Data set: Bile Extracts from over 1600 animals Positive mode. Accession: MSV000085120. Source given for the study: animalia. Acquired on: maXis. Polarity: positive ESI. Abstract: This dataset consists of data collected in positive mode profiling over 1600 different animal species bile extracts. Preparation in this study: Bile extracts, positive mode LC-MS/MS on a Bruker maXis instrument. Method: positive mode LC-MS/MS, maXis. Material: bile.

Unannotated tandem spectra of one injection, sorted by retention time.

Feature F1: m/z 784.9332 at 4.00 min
480.276, 1.00
462.266, 0.83
538.280, 0.55
498.287, 0.34
481.282, 0.30
463.269, 0.27
337.250, 0.26
539.286, 0.17
516.297, 0.16
520.267, 0.11
499.290, 0.09
482.278, 0.08
464.263, 0.07
540.284, 0.07
338.254, 0.06
517.299, 0.04
319.243, 0.04
521.266, 0.03
500.293, 0.03
126.020, 0.03
413.262, 0.03
227.141, 0.02
465.271, 0.02
366.165, 0.02
518.301, 0.02

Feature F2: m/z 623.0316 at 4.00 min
540.005, 1.00
623.032, 0.86
477.987, 0.30
558.016, 0.29
475.997, 0.22
393.972, 0.22
455.987, 0.16
413.974, 0.13
415.968, 0.13
331.956, 0.12
540.996, 0.09
457.986, 0.07
351.959, 0.07
478.991, 0.07
290.926, 0.07
289.944, 0.06
395.967, 0.05
269.938, 0.05
559.014, 0.05
287.948, 0.05
333.949, 0.05
416.965, 0.04
125.990, 0.04
309.950, 0.03
353.952, 0.03
456.990, 0.03
248.979, 0.03

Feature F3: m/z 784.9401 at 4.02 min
480.277, 1.00
462.266, 0.88
538.279, 0.68
481.281, 0.31
498.287, 0.29
463.269, 0.27
337.250, 0.23
539.284, 0.22
516.298, 0.16
520.269, 0.15
499.288, 0.12
482.276, 0.11
338.252, 0.08
540.282, 0.07
517.302, 0.07
464.266, 0.06
413.268, 0.05
521.269, 0.05
319.241, 0.04
500.289, 0.03
502.247, 0.03
483.274, 0.03
484.248, 0.02
366.174, 0.02
352.160, 0.02
465.274, 0.02

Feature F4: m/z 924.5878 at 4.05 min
462.266, 1.00
480.277, 0.56
337.249, 0.32
463.273, 0.28
481.277, 0.16
338.256, 0.12
319.239, 0.12
921.996, 0.11
498.286, 0.11
464.266, 0.10
126.022, 0.07
227.140, 0.05
482.281, 0.05
352.155, 0.04
209.131, 0.04
923.016, 0.04
480.186, 0.03
339.257, 0.03
499.287, 0.03
516.303, 0.03
213.163, 0.02
355.260, 0.02
337.180, 0.02

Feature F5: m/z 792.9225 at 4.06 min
462.266, 1.00
480.276, 0.83
337.251, 0.32
463.268, 0.29
481.279, 0.27
500.217, 0.20
498.290, 0.15
319.241, 0.11
338.253, 0.10
516.290, 0.09
482.281, 0.08
499.285, 0.08
464.262, 0.08
518.226, 0.07
538.280, 0.06
501.205, 0.06
480.192, 0.06
465.266, 0.05
208.063, 0.03
554.224, 0.03
480.147, 0.03
366.175, 0.03
126.020, 0.03
227.136, 0.03
498.215, 0.03
519.227, 0.03
228.143, 0.02
555.275, 0.02

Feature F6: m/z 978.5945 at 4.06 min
480.276, 1.00
462.268, 0.78
498.284, 0.72
481.284, 0.41
516.296, 0.40
499.293, 0.24
463.262, 0.20
517.301, 0.15
337.249, 0.13
500.287, 0.12
482.296, 0.08
482.264, 0.08
480.177, 0.07
338.254, 0.07
518.298, 0.07
319.224, 0.06
462.155, 0.05
517.241, 0.05
483.268, 0.05
500.172, 0.05
482.195, 0.04
464.207, 0.04
484.293, 0.04
355.290, 0.04
354.171, 0.04
499.125, 0.04
912.573, 0.03
373.257, 0.03

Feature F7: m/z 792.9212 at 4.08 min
480.277, 1.00
462.265, 0.95
463.268, 0.32
337.252, 0.29
481.280, 0.26
498.285, 0.25
500.212, 0.23
518.224, 0.11
482.278, 0.11
464.270, 0.10
462.193, 0.09
338.252, 0.09
319.241, 0.09
516.294, 0.08
538.280, 0.07
499.278, 0.07
500.149, 0.06
501.218, 0.04
498.222, 0.04
554.249, 0.03
502.211, 0.03
209.135, 0.03
227.138, 0.03
126.022, 0.03
500.273, 0.02
520.259, 0.02
520.229, 0.02
208.058, 0.02

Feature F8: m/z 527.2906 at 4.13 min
462.264, 1.00
148.004, 0.74
520.271, 0.65
337.252, 0.60
484.247, 0.48
480.278, 0.32
463.269, 0.26
521.272, 0.26
413.263, 0.26
126.020, 0.23
502.258, 0.23
227.144, 0.23
319.237, 0.15
338.255, 0.14
522.273, 0.10
208.062, 0.10
485.255, 0.09
464.260, 0.09
395.252, 0.08
209.137, 0.08
503.257, 0.07
481.271, 0.07
248.096, 0.07
368.188, 0.07
213.163, 0.07
414.254, 0.06
498.289, 0.06
474.243, 0.06

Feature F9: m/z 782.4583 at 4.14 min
480.277, 1.00
462.267, 0.86
538.280, 0.57
498.288, 0.33
481.280, 0.27
463.269, 0.26
337.253, 0.21
516.297, 0.16
539.285, 0.16
499.291, 0.11
520.267, 0.11
464.266, 0.08
482.275, 0.07
338.258, 0.06
540.280, 0.05
517.304, 0.04
319.239, 0.04
521.274, 0.04
413.261, 0.03
126.023, 0.03
500.290, 0.03
533.316, 0.02

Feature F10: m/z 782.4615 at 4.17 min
480.276, 1.00
462.267, 0.85
538.280, 0.55
498.286, 0.30
481.280, 0.28
337.252, 0.24
463.271, 0.21
537.388, 0.18
516.295, 0.17
520.272, 0.15
539.281, 0.14
499.289, 0.11
464.271, 0.07
482.278, 0.07
538.393, 0.05
319.241, 0.05
338.257, 0.04
540.279, 0.04
500.289, 0.04
517.298, 0.04
521.276, 0.04
227.143, 0.03
413.265, 0.03
483.281, 0.03
337.188, 0.02
502.256, 0.02
126.022, 0.02
498.205, 0.02

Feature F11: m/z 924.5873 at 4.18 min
462.266, 1.00
480.277, 0.79
337.254, 0.32
463.270, 0.29
481.282, 0.23
498.290, 0.12
922.011, 0.11
482.283, 0.08
338.259, 0.08
464.272, 0.08
319.247, 0.07
499.291, 0.04
516.304, 0.04
227.146, 0.03
366.172, 0.03
126.020, 0.03
500.294, 0.03
352.158, 0.02
355.266, 0.02
208.065, 0.02
319.213, 0.02

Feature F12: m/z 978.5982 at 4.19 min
480.278, 1.00
498.286, 0.59
462.266, 0.44
516.301, 0.37
481.280, 0.28
499.291, 0.17
463.274, 0.13
337.254, 0.09
517.305, 0.08
482.279, 0.08
516.228, 0.06
464.265, 0.05
518.296, 0.05
500.289, 0.04
483.284, 0.03
338.247, 0.03
481.172, 0.02
499.198, 0.02

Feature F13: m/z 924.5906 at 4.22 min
462.265, 1.00
480.277, 0.57
463.271, 0.35
922.001, 0.35
337.252, 0.30
481.275, 0.14
498.286, 0.12
482.284, 0.12
923.017, 0.12
464.270, 0.10
338.255, 0.08
227.140, 0.06
159.111, 0.06
319.242, 0.05
126.019, 0.05
320.247, 0.05
462.165, 0.05
922.937, 0.04
499.290, 0.04
352.143, 0.04
465.275, 0.04
145.104, 0.03
213.164, 0.03
135.119, 0.03
354.177, 0.03
300.058, 0.03
463.174, 0.02
921.805, 0.02

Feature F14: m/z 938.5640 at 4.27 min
462.266, 1.00
480.276, 0.84
337.252, 0.31
463.269, 0.26
481.282, 0.22
498.285, 0.17
338.257, 0.08
464.268, 0.07
516.296, 0.06
319.243, 0.06
482.283, 0.06
499.290, 0.05
227.144, 0.03
126.022, 0.03
352.156, 0.03
366.170, 0.02
208.063, 0.02
371.261, 0.02

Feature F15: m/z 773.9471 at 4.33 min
462.267, 1.00
480.277, 0.99
481.280, 0.30
463.270, 0.28
498.287, 0.27
337.251, 0.26
516.299, 0.11
499.289, 0.10
482.279, 0.09
464.267, 0.08
338.256, 0.06
319.240, 0.05
126.023, 0.03
500.291, 0.03
227.143, 0.03
366.170, 0.03
517.293, 0.02

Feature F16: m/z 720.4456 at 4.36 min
462.267, 1.00
480.276, 0.81
337.253, 0.32
463.272, 0.30
481.279, 0.27
498.287, 0.15
464.269, 0.09
338.256, 0.09
482.278, 0.07
516.296, 0.07
499.289, 0.07
319.237, 0.06
126.022, 0.05
355.265, 0.05
373.278, 0.05
227.143, 0.04
366.165, 0.03
517.304, 0.03
352.161, 0.03
483.275, 0.03
208.062, 0.03
500.290, 0.03
315.132, 0.03
209.132, 0.02
320.247, 0.02
354.179, 0.02

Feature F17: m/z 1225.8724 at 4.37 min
373.272, 1.00
374.276, 0.27
355.261, 0.15
391.283, 0.13
375.278, 0.04
356.266, 0.04
817.583, 0.04
392.288, 0.03
799.571, 0.02

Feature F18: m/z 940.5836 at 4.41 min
462.266, 1.00
480.277, 0.81
337.250, 0.31
498.290, 0.29
520.305, 0.29
463.271, 0.26
481.281, 0.22
499.293, 0.10
516.291, 0.09
464.266, 0.08
482.292, 0.07
319.240, 0.07
338.257, 0.06
521.296, 0.05
538.295, 0.04
444.289, 0.04
371.255, 0.04
572.254, 0.04
517.307, 0.03
227.143, 0.03
389.261, 0.03
518.297, 0.03
479.285, 0.03
520.222, 0.03
353.247, 0.03
126.012, 0.03
399.325, 0.03
159.113, 0.03

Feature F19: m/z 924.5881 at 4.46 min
462.266, 1.00
480.276, 0.78
337.252, 0.33
463.270, 0.30
481.280, 0.26
498.289, 0.16
464.268, 0.11
338.253, 0.09
482.271, 0.07
319.240, 0.07
373.273, 0.06
516.300, 0.05
499.289, 0.05
126.021, 0.04
355.263, 0.04
227.145, 0.03
520.302, 0.03
352.156, 0.03
483.277, 0.03
465.267, 0.02
354.173, 0.02
517.306, 0.02
922.017, 0.02
366.171, 0.02
368.189, 0.02
208.064, 0.02
209.134, 0.02
480.163, 0.02

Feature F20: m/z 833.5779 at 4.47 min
371.256, 1.00
389.267, 0.59
353.245, 0.40
373.271, 0.31
273.221, 0.25
372.261, 0.25
255.209, 0.20
390.270, 0.19
407.275, 0.19
226.216, 0.14
387.251, 0.11
354.251, 0.10
271.204, 0.09
355.257, 0.08
301.250, 0.07
369.241, 0.06
374.268, 0.06
256.216, 0.05
274.223, 0.05
283.240, 0.04
335.231, 0.04
253.190, 0.04
231.172, 0.04
388.249, 0.04
408.274, 0.04
244.230, 0.03
355.066, 0.03
391.276, 0.03

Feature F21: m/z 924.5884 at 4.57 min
372.288, 1.00
481.261, 0.31
373.290, 0.29
354.278, 0.26
408.309, 0.23
405.262, 0.18
463.254, 0.16
390.299, 0.12
337.252, 0.12
355.272, 0.08
482.263, 0.07
409.313, 0.06
406.266, 0.06
464.258, 0.04
480.276, 0.04
922.008, 0.04
374.291, 0.04
462.266, 0.04
319.241, 0.03
338.255, 0.03
483.263, 0.02
534.309, 0.02
391.304, 0.02
356.268, 0.02

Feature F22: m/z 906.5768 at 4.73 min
464.282, 1.00
465.286, 0.28
482.293, 0.14
500.304, 0.08
466.283, 0.08
339.269, 0.05
483.295, 0.04
501.307, 0.02

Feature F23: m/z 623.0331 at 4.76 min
623.031, 1.00
540.006, 0.99
477.989, 0.42
558.017, 0.36
393.969, 0.25
475.994, 0.24
455.987, 0.22
413.977, 0.18
415.971, 0.16
541.010, 0.16
331.956, 0.13
289.943, 0.11
351.961, 0.10
457.988, 0.07
125.993, 0.06
287.945, 0.06
329.961, 0.06
478.988, 0.05
333.946, 0.05
559.021, 0.05
291.938, 0.05
373.965, 0.05
311.947, 0.04
395.964, 0.04

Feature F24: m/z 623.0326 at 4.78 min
540.006, 1.00
623.032, 0.98
477.988, 0.39
558.018, 0.33
393.970, 0.26
475.994, 0.24
455.988, 0.20
413.977, 0.16
415.975, 0.14
331.952, 0.13
541.009, 0.12
351.959, 0.09
457.980, 0.07
289.945, 0.07
353.956, 0.05
373.964, 0.05
269.936, 0.05
478.991, 0.04
248.981, 0.04
352.943, 0.04
287.945, 0.04
559.026, 0.04
411.980, 0.04
245.937, 0.04
204.975, 0.04
329.954, 0.04
349.964, 0.04
247.932, 0.04

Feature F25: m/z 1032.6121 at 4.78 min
464.282, 1.00
465.285, 0.29
482.292, 0.22
500.304, 0.19
466.280, 0.08
483.297, 0.06
501.307, 0.06
480.284, 0.04
339.262, 0.03
502.298, 0.03
462.268, 0.03
417.333, 0.02
498.294, 0.02
522.287, 0.02

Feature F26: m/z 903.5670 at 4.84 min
353.247, 1.00
417.332, 0.97
497.293, 0.85
399.324, 0.62
371.258, 0.47
479.280, 0.40
498.299, 0.29
381.315, 0.28
354.251, 0.27
418.339, 0.24
464.281, 0.24
389.267, 0.24
480.282, 0.19
400.324, 0.14
462.268, 0.12
372.259, 0.11
461.271, 0.10
382.317, 0.10
401.306, 0.08
419.340, 0.08
499.293, 0.07
363.301, 0.07
253.189, 0.06
415.319, 0.06
157.101, 0.06
465.289, 0.05
463.267, 0.05
482.292, 0.05

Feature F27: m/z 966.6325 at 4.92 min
522.324, 1.00
504.313, 0.90
505.318, 0.28
523.326, 0.28
379.296, 0.18
520.307, 0.16
502.299, 0.14
524.326, 0.11
506.314, 0.07
503.298, 0.04
521.305, 0.04
380.306, 0.04
126.021, 0.03
253.195, 0.03
250.113, 0.03
241.196, 0.02
538.322, 0.02
410.239, 0.02

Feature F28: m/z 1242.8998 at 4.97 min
373.272, 1.00
817.582, 0.55
426.320, 0.53
818.586, 0.31
374.276, 0.27
431.275, 0.16
427.324, 0.15
391.283, 0.13
839.565, 0.11
799.572, 0.11
819.588, 0.08
355.262, 0.07
800.575, 0.06
834.607, 0.05
392.288, 0.04
375.279, 0.03
632.414, 0.03
632.914, 0.03
840.572, 0.03
855.529, 0.03
835.609, 0.03
449.286, 0.02
428.327, 0.02
409.294, 0.02

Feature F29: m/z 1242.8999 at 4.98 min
373.272, 1.00
817.582, 0.51
426.320, 0.50
818.586, 0.28
374.276, 0.26
431.276, 0.15
427.324, 0.13
391.283, 0.12
799.572, 0.10
839.565, 0.09
355.262, 0.08
819.589, 0.07
800.575, 0.05
834.609, 0.05
392.287, 0.04
375.280, 0.03
632.415, 0.03
835.612, 0.02
428.327, 0.02
855.533, 0.02
632.915, 0.02
449.287, 0.02
781.563, 0.02
840.569, 0.02
409.292, 0.02

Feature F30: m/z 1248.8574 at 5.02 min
431.275, 1.00
839.563, 0.63
840.567, 0.36
373.272, 0.34
432.278, 0.26
374.276, 0.23
449.286, 0.16
818.587, 0.13
426.320, 0.12
427.324, 0.11
841.574, 0.11
819.588, 0.09
817.583, 0.06
375.278, 0.06
433.282, 0.05
450.288, 0.04
632.413, 0.04
391.283, 0.04
355.262, 0.04
855.532, 0.04
800.577, 0.03
820.590, 0.03
632.914, 0.03
428.324, 0.03
392.287, 0.03
856.531, 0.02
356.264, 0.02

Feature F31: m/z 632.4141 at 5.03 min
373.271, 1.00
355.260, 0.55
374.276, 0.26
465.254, 0.16
483.259, 0.11
356.264, 0.11
428.268, 0.07
247.168, 0.05
447.238, 0.05
428.767, 0.04
431.272, 0.04
410.266, 0.04
466.257, 0.04
399.328, 0.04
484.267, 0.04
375.278, 0.03
355.176, 0.03
319.239, 0.03
245.152, 0.03
161.136, 0.02
337.251, 0.02
222.093, 0.02
147.116, 0.02
401.254, 0.02
231.171, 0.02

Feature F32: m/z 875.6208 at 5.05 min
373.272, 1.00
431.313, 0.79
413.303, 0.60
355.262, 0.31
417.337, 0.26
399.324, 0.25
374.274, 0.21
414.309, 0.20
432.319, 0.19
381.313, 0.15
429.297, 0.14
157.086, 0.12
253.194, 0.09
395.293, 0.08
356.263, 0.08
433.323, 0.07
369.314, 0.06
411.289, 0.06
430.301, 0.06
273.219, 0.05
470.353, 0.05
480.276, 0.05
462.261, 0.04
400.329, 0.04
470.383, 0.04
415.315, 0.04
271.201, 0.03
418.339, 0.03

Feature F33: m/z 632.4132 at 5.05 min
373.272, 1.00
355.261, 0.57
374.275, 0.25
356.262, 0.16
465.252, 0.14
381.315, 0.11
399.324, 0.11
483.265, 0.11
428.268, 0.08
431.278, 0.07
417.332, 0.06
247.168, 0.05
447.234, 0.05
337.250, 0.04
400.329, 0.04
159.115, 0.04
428.764, 0.03
466.242, 0.03
375.278, 0.03
261.186, 0.03
145.101, 0.03
382.323, 0.03
484.267, 0.03
418.332, 0.02
245.152, 0.02
319.237, 0.02
357.266, 0.02
223.171, 0.02

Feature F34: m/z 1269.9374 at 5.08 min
373.272, 1.00
417.334, 0.69
399.324, 0.57
374.276, 0.29
418.339, 0.21
453.357, 0.19
400.328, 0.16
861.645, 0.15
381.314, 0.15
435.347, 0.09
862.649, 0.09
450.320, 0.09
361.274, 0.08
415.320, 0.08
355.261, 0.08
391.285, 0.07
454.357, 0.07
343.262, 0.06
375.280, 0.06
843.629, 0.05
414.298, 0.05
432.309, 0.05
401.308, 0.05
817.578, 0.05
397.306, 0.05
382.314, 0.04
818.592, 0.04
451.328, 0.04

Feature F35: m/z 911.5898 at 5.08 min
373.272, 1.00
467.281, 0.57
387.324, 0.32
355.262, 0.31
374.275, 0.26
369.314, 0.18
468.284, 0.17
449.271, 0.15
388.327, 0.09
351.305, 0.08
356.265, 0.08
469.282, 0.05
370.316, 0.05
450.276, 0.04
375.281, 0.03
352.307, 0.02
247.170, 0.02

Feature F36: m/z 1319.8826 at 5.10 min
373.273, 1.00
467.281, 0.74
374.276, 0.26
387.324, 0.25
831.635, 0.24
468.285, 0.22
911.592, 0.16
832.640, 0.13
813.624, 0.12
912.596, 0.10
814.628, 0.07
388.328, 0.07
355.261, 0.07
469.283, 0.06
391.284, 0.06
893.587, 0.04
449.272, 0.04
369.314, 0.04
833.641, 0.04
375.278, 0.04
795.617, 0.03
913.597, 0.03
894.587, 0.03
405.333, 0.03
356.266, 0.02

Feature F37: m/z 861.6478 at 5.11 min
399.324, 1.00
381.315, 0.76
417.334, 0.69
373.270, 0.60
343.260, 0.58
415.319, 0.31
413.304, 0.30
400.326, 0.29
325.249, 0.27
271.202, 0.27
397.310, 0.23
414.303, 0.23
382.319, 0.23
361.272, 0.22
355.264, 0.20
418.338, 0.20
379.296, 0.15
374.273, 0.14
344.267, 0.13
416.322, 0.11
272.208, 0.11
307.242, 0.11
401.307, 0.10
395.289, 0.08
299.234, 0.08
363.304, 0.08
396.297, 0.08
326.257, 0.08

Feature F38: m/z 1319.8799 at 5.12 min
373.272, 1.00
467.281, 0.64
374.276, 0.26
387.324, 0.25
831.633, 0.21
468.285, 0.20
911.595, 0.14
813.625, 0.13
832.636, 0.12
369.313, 0.08
912.594, 0.08
355.262, 0.08
388.328, 0.07
814.633, 0.06
503.335, 0.05
469.282, 0.05
391.282, 0.05
375.279, 0.04
833.642, 0.04
449.271, 0.04
498.378, 0.03
501.314, 0.03
893.575, 0.03
445.327, 0.03
405.334, 0.03
795.605, 0.02
370.317, 0.02
913.594, 0.02

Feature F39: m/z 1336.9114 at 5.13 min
520.329, 1.00
521.334, 0.33
440.370, 0.32
373.272, 0.28
422.361, 0.26
911.596, 0.19
467.285, 0.18
831.635, 0.16
928.617, 0.16
387.324, 0.14
441.377, 0.11
912.594, 0.11
832.638, 0.11
374.277, 0.09
423.361, 0.09
522.326, 0.08
929.624, 0.08
813.620, 0.07
427.321, 0.06
913.596, 0.05
468.285, 0.05
525.283, 0.05
369.311, 0.05
480.276, 0.05
930.625, 0.04
426.323, 0.04
388.327, 0.04
516.298, 0.04

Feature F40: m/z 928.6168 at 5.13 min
387.323, 1.00
369.313, 0.87
373.273, 0.79
440.375, 0.61
422.361, 0.58
427.318, 0.41
462.263, 0.33
423.357, 0.27
467.281, 0.26
388.329, 0.25
355.261, 0.25
520.327, 0.23
374.278, 0.23
463.266, 0.23
370.320, 0.21
445.326, 0.20
480.282, 0.18
351.305, 0.17
431.278, 0.16
441.373, 0.14
481.276, 0.13
405.340, 0.11
337.252, 0.11
468.278, 0.09
521.328, 0.09
449.280, 0.07
464.278, 0.06
356.267, 0.05

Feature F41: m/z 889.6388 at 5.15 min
445.329, 1.00
427.319, 0.83
373.273, 0.36
409.311, 0.34
446.333, 0.31
428.324, 0.25
425.303, 0.17
355.260, 0.14
410.313, 0.12
271.206, 0.11
374.274, 0.10
443.320, 0.09
426.314, 0.08
431.276, 0.07
407.289, 0.07
356.272, 0.06
447.334, 0.06
253.194, 0.05
429.328, 0.05
273.219, 0.05
445.234, 0.04
319.228, 0.04
387.256, 0.04
313.257, 0.04
408.292, 0.04
464.288, 0.04
299.198, 0.03
431.311, 0.03

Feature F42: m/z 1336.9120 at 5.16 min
520.330, 1.00
422.360, 0.44
373.273, 0.41
440.372, 0.28
521.334, 0.28
911.594, 0.22
831.635, 0.20
423.361, 0.20
524.356, 0.19
467.281, 0.16
912.597, 0.16
928.614, 0.13
387.324, 0.12
832.640, 0.11
522.332, 0.10
374.280, 0.10
427.313, 0.09
441.379, 0.08
813.624, 0.08
369.311, 0.08
515.326, 0.07
426.317, 0.07
929.606, 0.07
516.298, 0.07
480.266, 0.07
468.286, 0.06
833.637, 0.06
525.360, 0.05

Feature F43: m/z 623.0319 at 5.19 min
540.004, 1.00
623.031, 0.93
477.988, 0.34
558.013, 0.31
393.972, 0.25
475.996, 0.22
455.988, 0.19
413.976, 0.16
331.953, 0.14
415.970, 0.13
541.010, 0.12
431.280, 0.11
351.961, 0.11
373.271, 0.09
355.262, 0.09
559.268, 0.08
373.967, 0.08
289.939, 0.07
457.988, 0.07
290.928, 0.06
353.956, 0.06
478.983, 0.05
125.991, 0.05
333.948, 0.05
477.910, 0.05
391.969, 0.05
456.994, 0.04
416.964, 0.04

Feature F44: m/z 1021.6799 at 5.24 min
401.341, 1.00
559.361, 0.95
577.373, 0.88
383.328, 0.85
365.319, 0.42
481.297, 0.36
560.365, 0.34
402.343, 0.28
373.270, 0.28
384.328, 0.27
578.380, 0.24
366.323, 0.21
482.294, 0.18
467.281, 0.18
369.310, 0.16
441.334, 0.14
541.346, 0.14
480.271, 0.13
253.193, 0.11
503.322, 0.11
468.288, 0.11
462.266, 0.10
381.312, 0.09
559.282, 0.09
483.291, 0.09
575.358, 0.09
561.370, 0.08
561.347, 0.08

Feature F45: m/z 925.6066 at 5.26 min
373.273, 1.00
355.261, 0.37
383.328, 0.36
374.276, 0.30
481.297, 0.28
401.341, 0.17
479.283, 0.11
480.277, 0.11
384.335, 0.10
462.266, 0.10
271.204, 0.09
399.327, 0.09
482.297, 0.08
365.319, 0.08
356.265, 0.07
273.222, 0.07
402.342, 0.06
463.280, 0.06
461.271, 0.05
337.250, 0.05
255.210, 0.03
375.277, 0.03
400.329, 0.03
922.023, 0.03
381.321, 0.03
231.172, 0.03
247.167, 0.03
109.100, 0.03

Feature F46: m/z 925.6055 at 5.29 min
373.272, 1.00
481.297, 0.43
355.261, 0.31
374.273, 0.25
479.286, 0.22
401.340, 0.20
383.329, 0.19
482.302, 0.16
271.206, 0.14
463.286, 0.11
480.278, 0.11
399.323, 0.11
356.260, 0.10
462.266, 0.09
273.222, 0.08
337.257, 0.08
461.268, 0.07
375.279, 0.06
464.287, 0.06
402.340, 0.05
384.334, 0.05
109.100, 0.05
483.299, 0.05
255.209, 0.04
355.204, 0.04
274.222, 0.04
247.167, 0.03
921.992, 0.03

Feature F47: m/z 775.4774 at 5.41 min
481.297, 1.00
482.300, 0.41
463.283, 0.35
401.343, 0.22
383.330, 0.16
464.284, 0.09
483.296, 0.08
402.344, 0.08
462.268, 0.06
480.278, 0.06
383.291, 0.04
384.326, 0.03
401.260, 0.03
337.251, 0.03
355.196, 0.03
465.281, 0.03
573.272, 0.02
369.212, 0.02

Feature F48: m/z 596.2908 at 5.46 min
573.275, 1.00
574.280, 0.33
555.263, 0.18
591.285, 0.15
575.276, 0.09
572.262, 0.06
592.284, 0.05
537.248, 0.03
145.102, 0.03
383.327, 0.03
365.325, 0.03
555.160, 0.03
253.195, 0.03
556.250, 0.03
573.136, 0.02
519.240, 0.02
520.246, 0.02
271.195, 0.02
441.330, 0.02

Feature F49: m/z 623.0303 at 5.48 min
540.005, 1.00
623.030, 0.97
477.991, 0.41
558.016, 0.36
475.994, 0.30
393.969, 0.28
455.988, 0.27
413.980, 0.20
541.003, 0.18
331.953, 0.18
415.978, 0.17
457.989, 0.11
353.953, 0.09
539.909, 0.09
289.944, 0.09
395.967, 0.08
269.939, 0.08
291.937, 0.07
351.960, 0.07
478.983, 0.07
290.932, 0.06
411.977, 0.06
289.922, 0.06
371.970, 0.06
329.959, 0.06
125.992, 0.06
559.023, 0.05
373.968, 0.05

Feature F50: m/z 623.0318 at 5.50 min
540.008, 1.00
623.033, 1.00
477.991, 0.44
558.020, 0.34
475.998, 0.29
455.985, 0.26
393.970, 0.23
415.972, 0.18
413.972, 0.17
331.947, 0.16
541.014, 0.12
351.962, 0.11
289.948, 0.09
478.975, 0.09
457.980, 0.08
333.952, 0.07
290.929, 0.07
353.961, 0.06
267.940, 0.06
287.950, 0.06
395.964, 0.06
329.959, 0.06
168.002, 0.06
269.935, 0.05
391.980, 0.05
373.964, 0.05
539.864, 0.05
291.944, 0.05

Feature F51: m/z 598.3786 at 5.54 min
573.270, 1.00
574.276, 0.42
572.262, 0.23
591.285, 0.19
555.271, 0.17
575.284, 0.17
555.225, 0.14
253.196, 0.12
419.338, 0.12
574.223, 0.11
544.331, 0.11
133.095, 0.11
545.341, 0.10
199.150, 0.09
159.112, 0.09
562.385, 0.08
365.315, 0.08
337.252, 0.07
161.128, 0.07
556.271, 0.07
123.119, 0.07
596.295, 0.07
544.284, 0.06
557.266, 0.06
169.105, 0.06
249.152, 0.06
391.298, 0.06
460.353, 0.06
